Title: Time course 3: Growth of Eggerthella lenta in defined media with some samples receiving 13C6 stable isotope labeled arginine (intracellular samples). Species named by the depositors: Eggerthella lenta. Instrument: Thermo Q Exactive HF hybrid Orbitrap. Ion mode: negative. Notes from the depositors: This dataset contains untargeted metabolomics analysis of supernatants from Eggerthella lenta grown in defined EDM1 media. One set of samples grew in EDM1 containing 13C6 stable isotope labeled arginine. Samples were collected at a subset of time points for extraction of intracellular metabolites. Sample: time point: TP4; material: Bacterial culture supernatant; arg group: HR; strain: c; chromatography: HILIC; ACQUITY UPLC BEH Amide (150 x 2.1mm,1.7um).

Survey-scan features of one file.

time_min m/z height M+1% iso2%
3.36 171.043 9.0e4 - -
3.36 173.040 2.4e4 - -
3.36 198.062 2.4e4 - -
3.36 249.059 1.8e4 - -
3.37 91.007 1.7e4 - -
3.37 231.871 1.5e4 - -
3.38 168.067 1.5e4 - -
3.39 231.998 1.5e4 - -
3.43 133.051 4.0e4 - -
3.43 214.939 1.5e4 - -
3.45 93.046 5.0e4 - -
3.45 146.942 1.4e4 - -
3.46 91.008 1.6e4 - -
3.48 111.020 1.2e5 - -
3.50 146.971 1.6e4 - -
3.51 223.909 1.4e4 - -
3.51 153.869 1.3e4 - -
3.51 220.873 1.3e4 - -
3.54 90.988 5.3e4 - -
3.54 112.964 3.2e4 - -
3.54 212.018 2.4e4 - -
3.54 146.906 1.6e4 - -
3.54 94.981 1.5e4 - -
3.54 136.895 1.3e4 - -
3.54 187.814 1.3e4 - -
3.57 190.975 1.6e4 - -
3.57 212.063 1.4e4 - -
3.58 116.921 6.5e4 - -
3.58 247.892 2.4e4 - -
3.60 119.947 3.1e4 - -
3.60 192.933 1.4e4 - -
3.61 221.843 3.6e4 - -
3.61 325.862 2.8e4 - -
3.61 112.990 2.6e4 - -
3.61 327.860 1.4e4 - -
3.62 61.980 3.6e4 - -
3.62 112.964 2.7e4 - -
3.62 225.088 2.4e4 - -
3.62 177.903 2.0e4 - -
3.62 212.021 1.9e4 - -
3.62 190.882 1.7e4 - -
3.62 194.856 1.5e4 - -
3.62 231.869 1.3e4 - -
3.64 68.996 2.0e5 - -
3.64 130.051 9.8e4 - -
3.64 135.011 7.8e4 - -
3.64 140.986 5.8e4 - -
3.64 165.023 3.7e4 - -
3.64 214.821 1.7e4 - -
3.64 162.940 1.5e4 - -
3.64 102.957 1.4e4 - -
3.64 118.926 1.4e4 - -
3.65 212.134 2.0e4 - -
3.65 146.941 1.6e4 - -
3.65 229.901 1.4e4 - -
3.66 61.998 3.5e4 - -
3.66 194.906 1.7e4 - -
3.69 128.010 1.9e4 - -
3.69 169.051 1.7e4 - -
3.70 315.834 5.7e4 - -
3.70 117.919 2.0e4 - -
3.70 229.039 1.7e4 - -
3.72 299.866 2.4e4 - -
3.74 164.836 6.2e4 - -
3.74 91.019 5.0e4 - -
3.74 282.841 4.8e4 - -
3.74 117.014 3.1e4 - -
3.74 222.830 3.0e4 - -
3.74 174.978 2.2e4 - -
3.74 246.928 1.4e4 - -
3.75 117.042 7.5e4 - -
3.75 279.858 4.5e4 - -
3.75 117.024 2.6e4 - -
3.75 253.827 1.8e4 - -
3.75 311.925 1.6e4 - -
3.75 117.026 1.4e4 - -
3.76 379.865 1.9e4 - -
3.76 258.819 1.9e4 - -
3.76 237.931 1.5e4 - -
3.76 235.933 1.5e4 - -
3.77 73.030 1.7e5 - -
3.77 201.997 9.1e4 - -
3.77 208.912 3.6e4 - -
3.77 296.930 2.7e4 - -
3.77 172.954 2.0e4 - -
3.77 261.942 1.8e4 - -
3.77 281.855 1.8e4 - -
3.77 364.875 1.6e4 - -
3.77 260.970 1.4e4 - -
3.78 216.944 1.6e5 - -
3.78 99.009 1.1e5 - -
3.78 206.915 1.1e5 - -
3.78 233.936 1.0e5 - -
3.78 241.885 5.9e4 - -
3.78 277.861 5.6e4 - -
3.78 257.948 5.0e4 - -
3.78 185.007 4.3e4 - -
3.78 243.881 3.9e4 - -
3.78 199.805 3.8e4 - -
3.78 235.919 3.4e4 - -
